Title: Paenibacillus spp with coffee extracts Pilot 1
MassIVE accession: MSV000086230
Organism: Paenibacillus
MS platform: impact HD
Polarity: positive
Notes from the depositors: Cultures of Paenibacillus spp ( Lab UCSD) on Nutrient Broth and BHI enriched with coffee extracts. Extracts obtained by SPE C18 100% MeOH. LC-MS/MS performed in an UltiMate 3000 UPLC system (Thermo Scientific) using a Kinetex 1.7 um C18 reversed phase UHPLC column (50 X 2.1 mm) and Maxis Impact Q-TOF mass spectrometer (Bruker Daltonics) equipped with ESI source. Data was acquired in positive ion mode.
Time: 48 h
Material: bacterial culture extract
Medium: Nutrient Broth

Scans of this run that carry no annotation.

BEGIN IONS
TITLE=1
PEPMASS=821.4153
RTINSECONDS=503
158.1318 50
685.4369 999
686.4404 451
687.4458 109
END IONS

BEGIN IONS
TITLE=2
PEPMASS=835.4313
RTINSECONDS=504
685.4375 999
686.4404 512
687.4444 105
END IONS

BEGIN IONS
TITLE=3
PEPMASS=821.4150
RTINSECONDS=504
158.1315 55
685.4375 999
686.4407 489
687.4434 100
END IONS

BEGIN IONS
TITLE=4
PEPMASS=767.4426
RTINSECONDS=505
102.0989 235
685.4370 999
686.4415 469
687.4446 107
END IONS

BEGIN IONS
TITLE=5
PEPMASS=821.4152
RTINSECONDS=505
158.1318 68
685.4374 999
686.4421 502
687.4438 107
END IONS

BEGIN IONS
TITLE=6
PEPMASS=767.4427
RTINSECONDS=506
102.0992 198
685.4374 999
686.4415 492
687.4457 130
END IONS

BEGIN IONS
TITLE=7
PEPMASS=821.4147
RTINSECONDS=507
158.1321 112
685.4388 999
686.4406 441
687.4443 104
END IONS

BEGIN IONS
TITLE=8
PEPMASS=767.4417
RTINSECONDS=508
101.0420 40
102.0991 242
685.4370 999
686.4405 534
687.4462 130
END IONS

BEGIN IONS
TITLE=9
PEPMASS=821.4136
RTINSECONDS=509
158.1311 129
612.4177 31
685.4366 999
686.4410 406
687.4388 82
782.2848 44
END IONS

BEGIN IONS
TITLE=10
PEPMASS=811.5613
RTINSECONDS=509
172.9580 65
240.9484 92
435.2777 71
455.2993 55
532.3565 65
570.7128 81
612.4157 82
641.4301 63
670.9620 69
685.4423 99
782.5357 75
796.5461 203
796.7986 305
797.0494 314
797.2977 179
797.5580 123
797.8135 79
798.0551 58
807.5536 107
807.8037 154
808.0557 175
808.1317 57
808.3009 122
808.5455 101
808.9448 62
809.3503 66
809.4374 83
811.5634 999
END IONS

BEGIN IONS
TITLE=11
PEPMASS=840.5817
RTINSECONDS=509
175.0123 57
176.0432 52
685.4362 126
686.4407 227
687.4437 343
688.4461 76
796.5525 80
796.8060 61
797.0468 141
797.3060 52
811.0580 45
811.5661 67
825.5716 642
825.8209 999
826.0707 887
826.3245 692
826.5706 351
826.8212 182
827.0683 46
829.1479 52
836.5804 135
836.8298 468
837.0803 519
837.3331 398
837.5805 208
837.8254 69
838.0780 53
840.5800 972
END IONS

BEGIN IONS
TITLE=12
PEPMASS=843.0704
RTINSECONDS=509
176.9943 40
685.4359 74
782.5355 40
796.5547 45
796.7988 80
797.0447 56
797.2922 39
797.5507 51
811.3111 53
811.5640 57
812.0618 52
822.3113 49
822.5656 46
825.5688 606
825.8237 800
826.0734 767
826.3257 484
826.5717 338
826.8273 126
827.0835 59
839.5743 45
839.8262 57
840.0806 521
840.3317 999
840.5834 912
840.8356 693
841.0836 410
841.3328 150
END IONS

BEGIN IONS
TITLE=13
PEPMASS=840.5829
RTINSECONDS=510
175.0127 50
467.2977 48
532.3572 51
583.3918 61
685.4327 84
686.4367 194
687.4431 269
688.4478 52
782.5463 75
796.5535 74
796.7990 139
797.0518 99
797.3007 85
811.3169 64
825.5699 641
825.8226 858
826.0695 999
826.1547 51
826.3215 785
826.5731 434
826.8248 111
836.5840 135
836.8272 431
837.0790 696
837.3287 541
837.5817 291
837.8339 96
840.5824 977
END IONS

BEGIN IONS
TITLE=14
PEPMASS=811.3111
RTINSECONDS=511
151.0994 50
214.9510 45
409.7560 50
415.9337 83
473.9785 48
474.3123 53
512.6830 57
513.0056 51
554.3731 46
641.4304 46
685.4395 45
796.5472 129
796.7979 247
796.9451 57
797.0468 203
797.1330 51
797.2971 135
797.5526 68
807.5485 144
807.8037 195
808.0628 198
808.3109 137
808.5479 187
808.7403 95
808.9476 79
809.3481 57
809.4410 68
811.3093 999
END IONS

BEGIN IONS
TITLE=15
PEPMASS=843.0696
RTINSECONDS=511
254.9674 58
685.4356 75
796.5411 35
796.8019 49
797.0494 66
797.2924 54
797.5623 56
811.3156 88
811.5556 43
811.8079 52
812.0630 52
825.5729 486
825.8192 851
826.0719 598
826.3250 476
826.5761 273
826.8217 139
827.0795 46
827.3339 40
839.5785 33
839.8314 68
840.0810 526
840.3318 999
840.5019 54
840.5826 993
840.8335 726
841.0826 328
841.3351 199
END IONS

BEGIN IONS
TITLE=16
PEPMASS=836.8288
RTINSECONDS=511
685.4356 999
686.4416 404
687.4401 111
796.7989 51
797.0497 59
797.3018 33
825.5687 83
825.8242 94
826.0733 71
826.3222 34
833.3173 43
833.5705 32
836.8294 180
END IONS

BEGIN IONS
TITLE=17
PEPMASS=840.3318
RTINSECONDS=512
104.9630 69
176.0448 56
176.9943 93
454.9599 53
493.3215 65
685.4344 105
686.4423 410
687.4407 310
796.8027 154
797.0529 200
811.3154 74
811.5652 62
822.5530 58
825.5699 613
825.8207 878
825.9574 65
826.0742 983
826.3224 673
826.5795 346
826.8212 163
827.0731 80
836.5753 220
836.8284 721
837.0824 548
837.3271 436
837.5785 332
837.8303 191
840.3332 999
END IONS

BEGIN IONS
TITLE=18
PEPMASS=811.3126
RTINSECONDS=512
240.9490 65
409.2527 44
415.9321 40
438.2861 43
447.2928 40
532.0270 50
584.3945 36
699.9704 47
728.5089 43
782.2946 54
796.5511 113
796.8018 212
796.9325 55
797.0535 199
797.1511 48
797.3024 148
797.5460 37
797.7961 40
798.0582 41
807.5549 75
807.8076 167
808.0514 200
808.3077 121
808.5585 58
808.8055 52
809.4468 44
809.7296 36
811.3116 999
END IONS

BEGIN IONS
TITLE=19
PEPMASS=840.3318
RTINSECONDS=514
473.9726 43
513.0104 39
685.4289 53
686.4404 229
687.4446 147
796.5612 38
796.7993 42
797.0576 83
797.3115 42
797.5486 64
811.5645 68
823.5564 37
825.5718 436
825.8211 744
825.9607 43
826.0740 999
826.1739 43
826.3221 555
826.5739 319
826.8278 88
827.0787 62
836.5812 258
836.8281 565
837.0757 511
837.3370 334
837.5796 213
837.8256 83
840.3317 888
END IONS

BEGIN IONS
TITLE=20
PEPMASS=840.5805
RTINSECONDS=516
176.0468 47
685.4344 66
686.4368 84
687.4444 159
796.5458 110
796.7958 131
797.0453 117
797.3067 71
797.5480 78
811.3069 54
811.5585 62
811.8098 52
822.3074 45
825.5685 550
825.7498 51
825.8206 999
826.0723 843
826.3243 741
826.5690 392
826.8243 116
836.5701 44
836.8265 558
837.0782 479
837.3278 377
837.5773 223
837.8354 86
838.5606 47
840.5804 862
END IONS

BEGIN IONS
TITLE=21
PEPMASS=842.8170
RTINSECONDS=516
240.9513 35
415.9285 38
532.3492 33
782.0375 37
782.5433 37
796.5397 70
796.7974 75
797.0520 83
797.3082 60
811.0648 42
811.3177 57
811.5641 37
811.8095 47
812.0729 36
825.3228 34
825.5693 411
825.8199 911
826.0714 764
826.3211 463
826.5730 277
826.8197 178
827.0648 82
839.8234 84
840.0770 587
840.3289 999
840.5801 939
840.8315 712
841.0830 388
END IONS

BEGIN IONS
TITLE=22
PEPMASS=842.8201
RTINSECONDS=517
240.9518 30
409.2632 40
782.2863 37
796.5572 68
796.8032 76
797.0469 64
797.3149 47
797.5521 45
808.0562 36
811.0612 58
811.3104 54
811.5641 63
811.8202 40
812.0602 31
822.3256 32
825.5704 381
825.8210 822
826.0725 646
826.3241 520
826.5706 256
826.8234 167
827.0795 70
839.5820 44
840.0859 445
840.3325 999
840.5814 927
840.8352 786
841.0831 379
END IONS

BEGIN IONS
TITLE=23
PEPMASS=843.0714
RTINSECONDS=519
454.9601 31
782.5385 43
796.5563 45
796.8072 54
797.0483 99
797.3055 51
805.7483 33
811.0698 40
811.3056 53
811.5701 75
811.8203 32
825.5734 590
825.8237 955
826.0749 765
826.1611 38
826.3241 541
826.5718 244
826.8272 161
827.0753 96
839.7992 45
840.0864 606
840.1931 38
840.3344 991
840.5854 999
840.7567 42
840.8334 758
841.0876 360
841.3362 186
END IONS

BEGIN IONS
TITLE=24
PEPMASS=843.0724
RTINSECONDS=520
474.3119 38
796.5529 100
796.8084 75
797.0531 90
797.3084 58
797.5524 32
811.0687 38
811.3201 30
811.5625 72
825.5738 400
825.8230 734
826.0751 662
826.1684 36
826.3235 426
826.5797 205
826.8218 170
827.0764 58
839.7712 31
840.0858 491
840.3348 999
840.5858 951
840.6934 36
840.8374 654
841.0867 306
841.3416 172
END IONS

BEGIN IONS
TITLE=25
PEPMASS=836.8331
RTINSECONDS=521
173.0587 42
175.0153 32
254.9676 36
409.2651 32
467.3089 33
525.3535 36
532.0151 33
685.4390 999
686.4432 460
687.4510 83
796.5610 69
796.8021 111
797.0563 132
797.2990 89
797.5697 33
819.0634 38
823.0613 33
825.5737 155
825.8246 190
826.0748 203
826.3278 69
826.5825 41
833.0714 45
833.3351 61
833.5753 62
833.8262 48
834.7686 36
836.8303 347
END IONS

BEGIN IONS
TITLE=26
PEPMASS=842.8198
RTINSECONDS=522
559.5152 35
796.5472 61
796.8002 73
797.0456 73
797.3023 63
797.5526 46
811.3188 59
811.5546 62
822.5621 32
825.5701 516
825.8226 718
826.0737 709
826.3251 436
826.5720 274
826.8209 82
827.0797 64
839.5717 31
839.8234 40
840.0847 432
840.3323 999
840.5850 861
840.8353 573
840.9191 33
841.0861 354
END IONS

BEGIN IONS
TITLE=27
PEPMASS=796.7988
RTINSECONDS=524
137.0814 61
240.9561 77
254.9662 73
268.9861 62
454.9628 59
473.9727 63
474.3049 78
493.3289 59
493.9931 57
496.8273 59
512.6732 52
554.3715 47
612.4083 49
699.4684 83
729.0023 46
767.9260 53
770.3281 53
782.0446 92
782.2880 163
782.5451 182
782.7916 155
783.0433 102
792.9492 72
793.1541 82
793.3477 149
793.5546 128
793.7620 66
796.7994 999
END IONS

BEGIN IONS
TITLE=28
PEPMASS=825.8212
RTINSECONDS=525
435.2812 25
454.9580 21
473.9743 38
493.6555 23
496.8301 23
513.0050 20
532.0188 22
612.4072 26
641.4363 21
670.9521 21
686.4387 97
687.4406 35
728.5032 21
782.0398 25
782.5319 20
782.7853 25
796.8010 26
807.8085 39
811.0634 76
811.3076 94
811.5647 79
811.8145 63
812.0575 47
822.3191 44
822.5669 41
823.3453 25
823.5421 20
825.8210 999
END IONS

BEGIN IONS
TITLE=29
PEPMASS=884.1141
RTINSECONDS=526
158.9394 82
454.9620 84
493.3203 66
532.0167 60
559.5189 74
728.4966 72
796.7911 63
811.3057 73
825.5654 146
825.8218 409
826.0754 365
826.3187 112
826.5724 122
826.8192 127
837.0848 105
837.3292 100
840.0791 294
840.3287 347
840.5818 403
840.8338 266
841.0743 68
851.3129 63
866.3530 72
869.6005 97
869.8524 126
870.1051 67
870.3647 59
884.1157 999
END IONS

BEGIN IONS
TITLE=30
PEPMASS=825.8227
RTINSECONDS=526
186.1039 22
409.2572 35
415.9333 24
435.9527 22
473.9796 27
474.3068 24
493.3242 33
496.3224 24
513.0092 26
525.3498 27
612.9192 26
686.4421 75
687.4415 33
782.2872 26
782.5428 36
786.5386 23
796.8034 23
808.0557 28
811.0623 50
811.3148 79
811.5590 105
811.8138 100
812.0738 28
822.0749 25
822.3235 35
822.5661 63
822.8176 31
825.8226 999
END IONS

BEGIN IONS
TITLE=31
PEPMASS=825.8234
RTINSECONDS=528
240.9528 21
454.9636 23
473.9862 21
493.3289 34
496.3283 27
496.8289 21
551.3680 22
612.4109 38
641.4335 29
686.4421 68
687.4464 21
699.9808 20
728.9990 21
782.5348 22
807.5571 24
807.8080 22
808.0569 32
808.5488 22
811.0626 58
811.3134 104
811.5627 100
811.8109 75
812.0664 33
822.3233 22
822.3555 26
822.5677 33
822.8202 21
825.8230 999
END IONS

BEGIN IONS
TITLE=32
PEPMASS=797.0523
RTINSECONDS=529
157.0995 81
240.9489 99
254.9678 94
389.2417 68
396.9161 90
416.2661 75
429.2775 71
532.3517 63
583.3954 94
583.8892 91
612.4196 103
781.3390 80
782.0397 91
782.2789 128
782.5404 292
782.7238 76
782.7876 160
783.0391 138
787.7427 68
793.3566 134
793.4537 79
793.5448 131
793.7497 83
794.4274 69
794.5330 95
795.4866 71
795.5471 155
797.0493 999
END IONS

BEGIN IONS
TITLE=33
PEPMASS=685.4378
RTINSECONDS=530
685.4370 999
END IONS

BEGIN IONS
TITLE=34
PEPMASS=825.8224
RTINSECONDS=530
409.2616 27
415.9299 29
435.2817 19
473.9778 31
493.3259 39
512.6742 20
513.0051 28
525.3485 25
532.3537 32
571.0441 19
583.3951 22
641.4349 20
670.4540 22
686.4366 73
699.4824 22
699.9802 20
782.0379 21
807.5636 21
807.8087 34
808.0552 32
811.0625 79
811.3088 88
811.5587 108
811.8139 86
822.3184 36
822.5695 66
823.5587 28
825.8221 999
END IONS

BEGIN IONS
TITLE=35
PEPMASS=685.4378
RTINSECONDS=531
685.4371 999
END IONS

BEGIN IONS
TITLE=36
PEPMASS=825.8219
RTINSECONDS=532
415.9307 22
473.9776 27
493.6613 31
496.3229 24
525.3457 21
532.0184 28
554.3721 29
612.4127 27
670.4564 20
686.4426 80
699.9778 24
782.5400 20
807.8060 26
808.0619 21
808.3127 23
808.5494 21
811.0625 73
811.3130 105
811.5609 106
811.8094 84
812.0626 25
822.0651 22
822.3141 34
822.5620 28
822.7697 23
823.3545 23
823.5593 22
825.8227 999
END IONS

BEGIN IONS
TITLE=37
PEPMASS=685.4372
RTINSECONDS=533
685.4369 999
END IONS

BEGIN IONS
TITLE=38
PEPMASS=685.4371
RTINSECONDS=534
685.4366 999
END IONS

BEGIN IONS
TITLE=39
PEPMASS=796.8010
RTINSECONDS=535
172.9583 67
240.9500 133
254.9677 95
435.2792 58
493.6544 76
512.6736 55
554.3733 57
554.8631 95
641.4438 67
670.9447 65
699.9779 76
728.9979 59
758.9112 73
779.7261 95
781.3395 76
782.0408 113
782.3027 98
782.5386 118
782.7907 144
783.0270 54
792.9498 60
793.1516 130
793.3539 100
793.4092 65
793.5643 71
793.7495 64
794.0475 56
796.7995 999
END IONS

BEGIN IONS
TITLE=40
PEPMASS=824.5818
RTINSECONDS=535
158.1307 101
415.9288 104
435.2810 87
473.9761 135
493.3187 102
532.0203 124
554.3710 87
583.9044 82
641.4283 119
670.9537 105
685.4355 999
686.4405 400
687.4429 136
699.4765 103
782.5376 137
792.9487 89
793.1571 83
807.8071 95
811.0588 186
811.3083 367
811.5627 301
811.8127 214
812.0634 98
816.5695 90
822.0705 137
822.3205 156
822.3780 97
822.5649 318
END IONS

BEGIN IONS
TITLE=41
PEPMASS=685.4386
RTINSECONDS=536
685.4384 999
END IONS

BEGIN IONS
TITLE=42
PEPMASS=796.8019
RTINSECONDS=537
254.9683 76
409.2598 67
435.2800 67
438.2781 67
473.9782 63
474.3091 56
493.6567 49
512.6741 54
525.3450 75
612.9130 74
641.4391 56
641.9429 69
699.9774 63
728.5067 50
757.5168 53
778.7284 52
782.0408 138
782.1440 52
782.2902 165
782.5344 182
782.7924 101
783.0444 97
792.9552 80
793.1511 129
793.3527 184
793.5475 103
793.9297 61
796.8004 999
END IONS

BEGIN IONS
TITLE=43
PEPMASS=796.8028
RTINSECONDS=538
254.9657 89
268.9827 94
351.8831 47
409.2568 80
438.2788 52
473.9743 60
474.3145 63
493.3255 60
699.9835 59
759.1210 47
761.7540 47
767.9230 47
770.3312 47
782.0457 109
782.2891 129
782.5432 186
782.7807 104
783.0357 52
785.1292 46
786.5525 61
787.0437 51
788.1362 67
792.9431 75
793.1605 115
793.3448 98
793.4413 77
793.5472 128
796.8037 999
END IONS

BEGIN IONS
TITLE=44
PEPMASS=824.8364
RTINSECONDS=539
158.1307 262
240.9506 147
380.2359 143
415.9278 130
473.9813 136
532.3575 197
554.3715 160
583.3903 132
612.9143 159
641.4385 130
685.4404 999
686.4413 753
758.0254 135
782.0486 130
782.2896 205
782.5364 178
807.8091 225
808.3145 136
811.0655 383
811.3160 429
811.5651 580
811.8122 213
812.0708 308
822.3247 240
822.5660 491
822.8334 190
823.0695 196
823.1483 178
END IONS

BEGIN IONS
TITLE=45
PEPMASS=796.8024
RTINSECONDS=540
172.9579 67
176.0472 70
186.9719 59
240.9517 98
254.9666 107
380.2375 49
512.6747 70
513.0066 65
570.7164 50
612.4088 67
758.5171 52
761.9213 62
773.5151 56
779.3199 61
779.5359 74
781.3533 56
781.9427 49
782.0453 161
782.2942 173
782.5338 217
782.7818 131
792.9553 65
793.1511 131
793.3474 94
793.5550 146
793.7652 67
794.3325 59
796.8029 999
END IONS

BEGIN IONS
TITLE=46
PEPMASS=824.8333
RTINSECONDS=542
435.2780 157
551.7115 134
583.3961 139
685.4354 999
686.4363 601
687.4407 203
782.0358 142
782.2769 172
782.5400 186
783.0449 127
793.1516 117
796.5436 140
807.5499 237
807.7977 117
808.0565 142
808.3374 123
808.5589 164
811.0615 338
811.3122 516
811.5597 536
811.8188 320
812.0637 183
821.5518 170
822.0628 138
822.3097 212
822.5651 468
822.8242 124
822.9583 143
END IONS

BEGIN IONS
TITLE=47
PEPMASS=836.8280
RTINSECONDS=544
173.0567 62
214.9487 73
240.9523 57
454.9626 107
493.3224 82
685.4387 999
686.4377 386
687.4451 108
767.4955 84
796.5518 129
796.8021 183
797.0445 190
797.3052 81
797.5430 98
805.1515 74
805.9520 65
822.5577 57
825.5695 283
825.8209 385
826.0736 331
826.3260 171
826.5580 62
833.0694 77
833.3370 88
833.5781 138
834.0675 82
834.9470 59
836.8248 460
END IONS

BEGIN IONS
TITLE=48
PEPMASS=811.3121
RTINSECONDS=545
172.9607 239
228.9649 86
240.9549 87
254.9719 101
268.9792 91
380.2376 92
554.3655 83
686.4412 87
699.9691 84
779.3333 111
793.3564 159
796.5549 336
796.7966 664
797.0572 510
797.1491 118
797.3057 303
797.5635 216
799.7449 134
800.5217 115
807.5549 298
807.8046 298
808.0590 425
808.3118 177
808.5552 251
808.9345 105
809.0761 92
809.4420 155
811.3139 999
END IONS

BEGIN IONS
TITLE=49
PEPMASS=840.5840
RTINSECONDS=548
172.9589 55
473.9795 68
570.7172 61
686.4390 55
782.0414 53
796.5428 69
796.8048 180
797.0508 146
797.3005 90
797.5457 52
797.7959 53
811.5682 66
822.3159 64
822.8277 68
825.5711 577
825.8213 790
826.0714 954
826.3234 557
826.5742 442
826.8417 69
827.0836 78
836.5714 71
836.8232 410
837.0828 525
837.3318 268
837.5806 154
838.0835 81
840.5829 999
END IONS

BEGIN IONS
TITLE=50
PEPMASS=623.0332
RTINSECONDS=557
104.9634 98
125.9663 60
186.9783 66
200.9328 80
214.9491 191
228.9662 146
230.9210 91
246.9075 60
254.9681 100
266.8748 83
268.9803 61
287.9367 65
289.9321 76
331.9457 180
351.9527 98
373.9525 59
393.9627 298
395.9608 69
413.9709 156
415.9671 147
455.9823 230
457.9786 64
475.9908 202
477.9836 408
540.0046 999
541.0059 72
558.0151 299
623.0325 858
END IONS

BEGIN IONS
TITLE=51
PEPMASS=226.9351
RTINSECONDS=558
64.9430 113
80.9174 49
90.9466 999
124.0618 69
131.0336 50
148.0629 49
149.0597 55
158.9404 120
189.0929 49
END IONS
